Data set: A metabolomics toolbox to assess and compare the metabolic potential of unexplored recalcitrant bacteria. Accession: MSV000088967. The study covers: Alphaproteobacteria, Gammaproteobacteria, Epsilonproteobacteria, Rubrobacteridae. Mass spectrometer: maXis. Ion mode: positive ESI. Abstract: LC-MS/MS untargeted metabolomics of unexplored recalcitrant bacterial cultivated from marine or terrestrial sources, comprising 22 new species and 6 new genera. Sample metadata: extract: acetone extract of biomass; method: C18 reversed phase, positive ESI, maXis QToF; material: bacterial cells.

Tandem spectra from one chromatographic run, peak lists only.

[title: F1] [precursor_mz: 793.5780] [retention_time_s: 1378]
mz	rel_int
793.5787	100

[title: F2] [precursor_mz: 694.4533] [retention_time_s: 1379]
mz	rel_int
676.4433	2
676.9447	2
677.4456	2
694.4536	100

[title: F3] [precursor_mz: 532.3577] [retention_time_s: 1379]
mz	rel_int
489.3474	5
532.3571	100

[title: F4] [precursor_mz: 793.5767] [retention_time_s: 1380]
mz	rel_int
759.5222	2
793.5768	100

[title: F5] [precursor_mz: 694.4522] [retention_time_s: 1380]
mz	rel_int
676.4446	2
676.9472	2
694.4529	100

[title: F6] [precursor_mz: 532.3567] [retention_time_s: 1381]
mz	rel_int
531.3868	15
532.3567	100

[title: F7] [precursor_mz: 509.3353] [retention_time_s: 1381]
mz	rel_int
507.3272	9
509.3350	100

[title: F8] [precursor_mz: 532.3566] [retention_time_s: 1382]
mz	rel_int
531.3842	8
532.3564	100

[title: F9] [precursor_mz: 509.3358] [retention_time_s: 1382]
mz	rel_int
507.3269	10
509.3352	100

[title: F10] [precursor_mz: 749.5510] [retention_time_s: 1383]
mz	rel_int
716.4669	12
716.9672	11
717.4680	4
749.5513	100

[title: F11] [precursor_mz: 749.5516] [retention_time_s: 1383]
mz	rel_int
716.4664	15
716.9682	10
717.4696	4
749.5510	100

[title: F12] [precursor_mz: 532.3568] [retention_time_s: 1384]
mz	rel_int
226.9514	2
532.3568	100

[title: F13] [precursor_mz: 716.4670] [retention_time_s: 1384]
mz	rel_int
227.2002	3
698.9598	2
716.4667	100

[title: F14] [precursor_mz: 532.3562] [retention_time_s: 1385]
mz	rel_int
531.3499	2
531.3849	10
532.3564	100

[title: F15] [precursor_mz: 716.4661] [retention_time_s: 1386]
mz	rel_int
716.4656	100

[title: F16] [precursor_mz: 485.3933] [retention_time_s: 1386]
mz	rel_int
485.3933	100

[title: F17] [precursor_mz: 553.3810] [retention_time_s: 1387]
mz	rel_int
485.3931	100
486.3962	35
487.3993	5
551.3537	13

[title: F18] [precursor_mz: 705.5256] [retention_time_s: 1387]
mz	rel_int
90.9763	4
226.9508	11
705.5253	100

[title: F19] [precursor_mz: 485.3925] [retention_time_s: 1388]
mz	rel_int
485.3931	100

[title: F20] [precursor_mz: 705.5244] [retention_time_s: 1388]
mz	rel_int
90.9775	4
226.9502	12
705.5254	100

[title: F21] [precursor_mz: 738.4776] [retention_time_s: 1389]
mz	rel_int
226.9516	5
265.9601	4
738.4786	100

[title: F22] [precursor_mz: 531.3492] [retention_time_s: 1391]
mz	rel_int
531.3488	100
531.3856	16

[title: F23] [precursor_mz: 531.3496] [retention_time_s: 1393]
mz	rel_int
531.3483	100
531.3846	18

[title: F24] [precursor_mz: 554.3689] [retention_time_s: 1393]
mz	rel_int
552.3582	3
554.3691	100

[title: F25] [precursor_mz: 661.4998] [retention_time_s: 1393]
mz	rel_int
661.4991	100

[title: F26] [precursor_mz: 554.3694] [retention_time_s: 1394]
mz	rel_int
485.3917	2
554.3693	100

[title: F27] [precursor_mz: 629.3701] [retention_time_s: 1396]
mz	rel_int
629.3702	100

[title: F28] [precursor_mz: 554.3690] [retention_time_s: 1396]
mz	rel_int
554.3700	100

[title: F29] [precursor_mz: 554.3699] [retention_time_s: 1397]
mz	rel_int
554.3695	100

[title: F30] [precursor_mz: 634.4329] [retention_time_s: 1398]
mz	rel_int
90.9767	17
158.9637	3
226.9512	42
294.9380	3
362.9261	13
430.9138	4
634.4320	100
